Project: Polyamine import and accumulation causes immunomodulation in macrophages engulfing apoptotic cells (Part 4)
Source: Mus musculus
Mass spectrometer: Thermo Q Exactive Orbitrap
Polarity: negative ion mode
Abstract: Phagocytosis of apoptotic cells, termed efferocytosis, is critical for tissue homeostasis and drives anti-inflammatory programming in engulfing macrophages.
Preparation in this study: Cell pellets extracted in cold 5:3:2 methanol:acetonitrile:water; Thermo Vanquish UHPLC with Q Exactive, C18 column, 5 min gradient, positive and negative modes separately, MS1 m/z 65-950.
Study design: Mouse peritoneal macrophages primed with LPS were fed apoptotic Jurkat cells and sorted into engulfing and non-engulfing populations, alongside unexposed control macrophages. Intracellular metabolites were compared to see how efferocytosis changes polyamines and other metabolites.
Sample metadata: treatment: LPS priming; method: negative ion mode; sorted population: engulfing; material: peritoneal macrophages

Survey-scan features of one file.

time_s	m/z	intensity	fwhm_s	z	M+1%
220	89.013	1.5e5	49	-	-
220	99.990	1.2e5	48	-	-
220	102.008	1.2e5	31	-	-
220	79.016	9.1e4	44	-	-
220	124.998	9.0e4	47	-	-
220	158.035	8.5e4	41	-	-
220	103.016	8.3e4	30	-	-
220	171.030	6.4e4	31	-	-
220	165.041	5.8e4	60	-	-
220	144.030	4.0e4	39	-	-
220	123.006	3.5e4	24	-	-
220	124.026	3.1e4	33	-	-
220	205.965	2.7e4	10	-	-
220	148.025	2.3e4	41	-	-
220	124.058	1.7e4	8	-	-
220	200.020	1.6e4	3	-	-
220	178.036	1.6e4	5	-	-
220	201.052	1.5e4	5	-	-
221	145.014	1.6e5	25	-	-
221	135.019	1.6e5	38	-	-
221	115.013	1.6e5	52	-	-
221	170.046	1.1e5	42	-	-
221	157.014	8.9e4	29	-	-
221	142.015	7.7e4	25	-	-
221	131.011	7.3e4	32	-	-
221	160.014	6.9e4	30	-	-
221	162.041	5.8e4	42	-	-
221	128.011	5.3e4	25	-	-
221	198.041	4.7e4	29	-	-
221	189.041	4.6e4	40	-	-
221	183.030	4.6e4	30	-	-
221	185.057	4.3e4	37	-	-
221	158.010	3.8e4	29	-	-
221	166.015	3.6e4	17	-	-
221	145.027	3.5e4	24	-	-
221	153.029	3.4e4	57	-	-
221	202.036	3.4e4	30	-	-
221	137.009	3.3e4	38	-	-
221	160.025	2.9e4	31	-	-
221	165.004	2.6e4	25	-	-
221	189.088	2.6e4	52	-	-
221	170.010	2.3e4	18	-	-
221	159.999	2.2e4	35	-	-
221	197.046	1.8e4	21	-	-
221	195.067	1.6e4	5	-	-
221	175.025	7.4e4	25	-	-
221	182.949	3.6e4	9	-	-
221	149.034	3.5e4	37	-	-
221	115.005	2.2e4	21	-	-
221	180.030	1.5e4	3	-	-
222	105.019	2.6e4	33	-	-
222	131.024	2.3e4	28	-	-
222	97.027	1.8e4	14	-	-
222	116.923	7.1e4	10	-	-
222	106.046	4.3e4	4	-	-
222	167.035	2.8e4	37	-	-
222	164.009	2.4e4	32	-	-
222	106.009	2.2e4	7	-	-
222	162.049	2.1e4	5	-	-
222	268.095	1.5e4	3	-	-
222	95.006	1.4e4	3	-	-
222	150.888	1.3e4	3	-	-
222	217.853	3.3e4	9	-	-
222	148.033	2.4e4	29	-	-
222	125.927	2.3e4	9	-	-
222	181.036	1.5e4	3	-	-
222	276.100	1.3e4	3	-	-
222	222.078	1.2e4	3	-	-
223	100.022	2.8e4	40	-	-
223	291.111	2.4e4	37	-	-
223	220.083	1.6e4	3	-	-
223	109.932	1.6e4	3	-	-
224	99.924	5.2e4	9	-	-
224	216.853	1.3e5	9	-	-
224	201.088	5.7e4	63	-	-
224	227.104	5.3e4	91	-	-
224	256.846	3.5e4	10	-	-
224	131.008	2.8e4	53	-	-
224	253.084	2.2e4	55	-	-
224	231.099	2.1e4	5	-	-
224	534.408	2.0e4	2	-	-
224	253.120	1.4e4	3	-	-
224	175.061	1.6e5	87	1	13
224	205.072	1.5e5	39	-	-
224	164.045	1.1e5	28	-	-
224	188.057	1.1e5	63	-	-
224	191.056	1.0e5	2	-	-
224	174.077	9.8e4	90	-	-
224	137.045	9.6e4	55	-	-
224	190.072	9.5e4	27	-	-
224	202.072	9.4e4	86	-	-
224	98.034	9.4e4	63	-	-
224	160.050	8.1e4	55	-	-
224	188.093	7.2e4	85	-	-
224	210.078	6.9e4	36	-	-
224	214.073	6.6e4	53	-	-
224	176.057	6.5e4	56	-	-
224	212.093	5.9e4	63	-	-
224	229.084	5.9e4	54	-	-
224	216.088	5.7e4	30	-	-
224	84.021	4.6e4	55	-	-
224	243.099	4.1e4	6	-	-
224	218.068	3.5e4	27	-	-
224	232.083	3.0e4	3	-	-
224	230.068	2.9e4	38	-	-
224	217.084	2.8e4	35	-	-
224	141.922	2.8e4	11	-	-
224	206.067	2.5e4	28	-	-
224	226.092	2.3e4	5	-	-
224	192.052	2.0e4	37	-	-
224	257.115	1.9e4	3	-	-
224	242.104	1.9e4	2	-	-
224	167.056	1.9e4	5	-	-
225	198.078	1.6e5	54	-	-
225	161.082	1.4e5	28	-	-
225	165.077	1.2e5	2	-	-
225	84.019	9.5e4	2	-	-
225	200.093	8.5e4	91	-	-
225	94.040	7.4e4	94	-	-
225	183.067	5.5e4	56	-	-
225	204.088	4.8e4	86	-	-
225	191.093	3.9e4	3	-	-
225	153.867	3.7e4	3	-	-
225	255.099	2.8e4	35	-	-
225	168.040	2.2e4	11	-	-
225	197.082	2.1e4	2	-	-
225	182.056	2.1e4	2	-	-
225	244.083	2.0e4	2	-	-
225	214.109	1.9e4	2	-	-
225	270.110	1.8e4	3	-	-
225	162.066	1.4e5	4	-	-
225	177.077	1.2e5	3	-	-
225	189.077	1.1e5	3	-	-
225	81.044	1.1e5	26	-	-
225	165.018	7.3e4	3	-	-
225	162.077	6.9e4	92	-	-
225	156.055	6.5e4	43	-	-
225	185.082	6.5e4	4	-	-
225	174.886	6.1e4	3	-	-
225	112.050	5.9e4	2	-	-
225	158.071	5.3e4	3	-	-
225	164.082	4.9e4	22	-	-
225	533.406	4.7e4	3	-	-
225	139.061	3.4e4	5	-	-
225	180.077	3.2e4	4	-	-
225	219.088	2.8e4	3	-	-
225	126.066	2.8e4	4	-	-
225	218.104	2.1e4	75	-	-
225	67.029	1.5e5	65	-	-
225	92.927	8.3e4	2	-	-
225	130.956	6.0e4	1	-	-
225	94.924	5.5e4	2	-	-
225	125.054	5.1e4	29	-	-
225	846.622	5.1e4	2	-	-
225	788.544	4.5e4	3	-	-
225	174.066	3.8e4	3	-	-
225	176.093	3.4e4	60	-	-
225	365.218	3.0e4	3	-	-
225	129.044	2.4e4	23	-	-
225	93.021	2.1e4	4	-	-
226	196.971	1.5e5	2	-	-
226	102.955	1.3e5	1	-	-
226	144.040	1.2e5	4	-	-
226	79.029	1.1e5	50	-	-
226	134.046	5.0e4	8	-	-
226	198.931	4.0e4	1	-	-
226	818.592	2.8e4	1	-	-
226	187.097	1.6e5	2	-	-
226	171.957	1.3e5	3	-	-
226	192.958	1.3e5	2	-	-
226	144.922	1.3e5	1	-	-
226	149.993	1.2e5	2	-	-
226	122.071	1.2e5	2	-	-
226	220.959	1.1e5	1	-	-
226	100.932	1.1e5	2	-	-
226	239.969	1.1e5	2	-	-
226	174.933	1.0e5	2	-	-
226	220.995	9.9e4	1	-	-
226	156.943	9.1e4	2	-	-
226	188.971	8.3e4	2	-	-
226	110.999	7.4e4	2	-	-
226	173.955	6.1e4	3	-	-
226	187.009	5.3e4	1	-	-
226	241.968	4.6e4	1	-	-
226	155.962	4.4e4	1	-	-
226	153.991	4.3e4	2	-	-
226	89.939	4.2e4	2	-	-
226	142.974	2.8e4	2	-	-
226	167.876	1.3e5	1	-	-
226	130.930	1.3e5	3	-	-
226	146.907	1.0e5	2	-	-
226	103.955	9.5e4	2	-	-
226	105.953	8.0e4	2	-	-
226	207.865	7.9e4	1	-	-
226	227.793	7.8e4	1	-	-
226	210.930	6.0e4	2	-	-
226	271.940	4.8e4	2	-	-
227	173.828	1.1e5	2	-	-
227	206.959	1.0e5	3	-	-
227	201.892	9.2e4	1	-	-
227	119.923	8.0e4	1	-	-
227	554.346	6.1e4	4	1	33
227	242.176	5.6e4	1	-	-
227	208.957	4.9e4	2	-	-
227	151.902	4.8e4	3	-	-
227	100.966	3.4e4	1	-	-
227	346.055	2.4e4	4	-	-
227	180.940	1.6e5	2	-	-
227	277.874	1.4e5	2	-	-
227	149.904	8.3e4	2	-	-
227	356.847	8.3e4	1	-	-
227	318.884	7.3e4	1	-	-
227	124.965	5.3e4	2	-	-
227	382.550	3.9e4	2	-	-
227	316.889	3.6e4	2	-	-
227	144.973	3.4e4	1	-	-
227	196.884	3.2e4	2	-	-
227	142.978	3.1e4	3	-	-
227	177.948	2.4e4	4	-	-
228	290.903	1.6e5	2	-	-
228	292.899	1.6e5	2	-	-
228	240.907	1.1e5	2	-	-
228	354.851	8.1e4	2	-	-
228	294.895	5.6e4	2	-	-
228	164.888	5.5e4	3	-	-
228	156.000	4.8e4	20	-	-
228	239.911	4.4e4	2	-	-
228	161.888	3.7e4	2	-	-
228	237.915	3.3e4	2	-	-
228	140.001	3.3e4	21	-	-
228	317.922	2.8e4	2	-	-
228	166.890	2.4e4	2	-	-
228	291.903	2.2e4	2	-	-
228	144.976	1.9e4	3	-	-
228	174.991	1.3e5	5	-	-
228	103.002	7.0e4	12	-	-
228	204.903	5.3e4	3	-	-
228	238.869	4.8e4	5	-	-
228	237.871	4.2e4	6	-	-
228	201.903	4.2e4	3	-	-
228	234.872	4.0e4	5	-	-
228	202.902	3.5e4	3	-	-
228	232.978	2.9e4	29	-	-
228	206.905	2.0e4	3	-	-
228	340.795	1.7e4	2	-	-
228	129.018	1.6e4	3	-	-
228	164.894	1.3e5	6	-	-
228	88.987	1.3e5	8	-	-
228	161.893	1.3e5	7	-	-
228	158.892	1.3e5	8	-	-
228	132.981	5.8e4	6	-	-
228	240.870	5.3e4	6	-	-
228	171.138	4.6e4	5	-	-
228	198.904	3.2e4	3	-	-
228	239.871	2.9e4	4	-	-
228	426.022	2.2e4	6	-	-
228	173.949	1.5e4	2	-	-
229	90.970	1.7e4	5	-	-
229	134.058	2.4e4	5	-	-
229	505.987	2.2e4	5	-	-
230	299.098	1.4e5	13	-	-
230	196.894	7.2e4	14	-	-
230	182.988	3.5e4	5	-	-
230	154.927	2.8e4	10	-	-
230	132.945	2.5e4	10	-	-
230	299.044	1.9e4	6	-	-
230	93.021	1.6e4	3	-	-
230	98.972	1.2e4	4	-	-
230	74.960	2.7e4	9	-	-
230	236.372	1.6e4	3	-	-
230	127.075	1.5e4	3	-	-
230	196.062	1.3e4	4	-	-
230	199.169	2.1e4	2	-	-
231	178.972	5.7e4	8	-	-
231	181.008	2.3e4	6	-	-
231	102.029	2.1e4	26	-	-
231	216.928	1.4e4	3	-	-
231	98.965	4.5e4	15	-	-
231	130.991	4.5e4	12	-	-
231	106.044	3.5e4	2	-	-
231	156.920	2.3e4	6	-	-
231	275.054	2.3e4	6	-	-
231	133.013	1.7e4	6	-	-
231	118.950	1.7e4	7	-	-
231	171.040	1.5e4	3	-	-
231	171.047	1.4e4	6	-	-
231	96.971	1.4e4	8	-	-
231	240.076	1.8e4	10	-	-
232	100.984	1.0e5	8	-	-
232	255.233	5.2e4	19	-	-
232	198.917	1.3e4	3	-	-
232	118.898	4.5e4	7	-	-
232	158.924	3.0e4	11	-	-
232	175.951	2.6e4	9	-	-
232	247.897	2.4e4	4	-	-
232	258.881	2.3e4	4	-	-
232	316.338	1.6e4	3	-	-
232	169.833	1.5e4	4	-	-
233	218.898	2.3e4	3	-	-
233	66.010	2.0e4	7	-	-
233	287.880	2.9e4	5	-	-
233	336.868	2.2e4	7	-	-
233	160.070	2.0e4	13	-	-
233	138.909	1.8e4	6	-	-
233	117.986	2.1e4	18	-	-
234	119.060	1.1e5	20	-	-
234	150.888	7.3e4	7	-	-
234	256.902	6.2e4	9	-	-
234	115.989	5.9e4	29	-	-
234	116.923	5.0e4	6	-	-
234	161.099	3.9e4	17	-	-
234	194.945	2.7e4	11	-	-
234	152.885	2.6e4	6	-	-
234	196.388	2.0e4	9	-	-
234	210.078	1.9e4	18	-	-
234	119.047	1.9e4	20	-	-
234	239.104	1.7e4	4	-	-
234	132.922	1.3e5	13	-	-
234	111.055	1.0e5	31	-	-
234	117.044	6.5e4	25	-	-
234	159.030	3.5e4	12	-	-
234	232.083	2.1e4	4	-	-
234	155.035	2.0e4	17	-	-
234	292.876	2.0e4	6	-	-
234	142.061	1.9e4	26	-	-
234	170.046	1.7e4	4	-	-
234	199.062	1.6e4	6	-	-
234	133.922	1.6e4	3	-	-
234	192.077	4.8e4	25	-	-
234	193.072	4.5e4	27	-	-
234	138.889	4.4e4	16	-	-
234	171.076	4.3e4	28	-	-
234	93.044	4.2e4	24	-	-
234	352.856	3.6e4	13	-	-
234	228.088	2.2e4	16	-	-
234	96.027	2.1e4	26	-	-
234	151.069	2.0e4	19	-	-
234	219.088	1.7e4	18	-	-
234	134.058	1.7e4	1	-	-
234	505.987	1.5e4	11	-	-
235	96.055	1.3e5	26	-	-
235	110.071	1.1e5	27	-	-
235	178.061	1.0e5	24	-	-
235	161.046	9.7e4	17	-	-
235	177.077	9.2e4	17	-	-
235	148.062	8.9e4	3	-	-
235	162.077	6.9e4	3	-	-
235	166.061	6.8e4	24	-	-
235	127.025	6.4e4	2	-	-
235	202.072	5.5e4	14	-	-
235	179.056	5.2e4	23	-	-
235	158.046	4.8e4	10	-	-
235	190.072	4.6e4	10	-	-
235	165.041	4.1e4	6	-	-
235	176.057	3.9e4	2	-	-
235	125.045	3.9e4	2	-	-
235	188.093	3.8e4	4	-	-
235	141.066	3.8e4	27	-	-
235	146.046	3.6e4	4	-	-
235	188.057	3.4e4	5	-	-
235	200.057	3.4e4	3	-	-
235	201.077	3.3e4	16	-	-
235	152.082	3.3e4	18	-	-
235	176.045	3.3e4	24	-	-
235	117.019	3.2e4	12	-	-
235	154.025	3.1e4	4	-	-
235	158.035	3.0e4	5	-	-
235	218.068	2.9e4	6	-	-
235	164.057	2.8e4	4	-	-
235	189.041	2.7e4	3	-	-
235	203.093	2.6e4	9	-	-
235	190.061	2.6e4	17	-	-
235	187.073	2.5e4	3	-	-
235	114.029	2.5e4	3	-	-
235	203.056	2.4e4	7	-	-
235	201.088	2.4e4	5	-	-
235	181.072	2.3e4	6	-	-
235	207.088	2.3e4	6	-	-
235	180.040	2.2e4	2	-	-
235	125.071	2.0e4	16	-	-
235	172.050	2.0e4	6	-	-
235	211.073	2.0e4	3	-	-
235	166.025	1.9e4	2	-	-
235	217.072	1.7e4	3	-	-
235	227.104	1.6e4	3	-	-
235	194.056	1.5e4	5	-	-
235	94.003	1.4e5	3	-	-
235	66.008	1.4e5	3	-	-
235	93.019	9.3e4	2	-	-
235	126.029	8.5e4	23	-	-
235	111.030	8.3e4	2	-	-
235	84.019	7.4e4	7	-	-
235	160.062	6.7e4	3	-	-
235	96.019	5.5e4	21	-	-
235	128.009	5.2e4	3	-	-
235	68.024	4.1e4	3	-	-
235	149.082	3.4e4	4	-	-
235	155.020	3.3e4	2	-	-
235	151.025	3.2e4	3	-	-
235	162.030	3.0e4	19	-	-
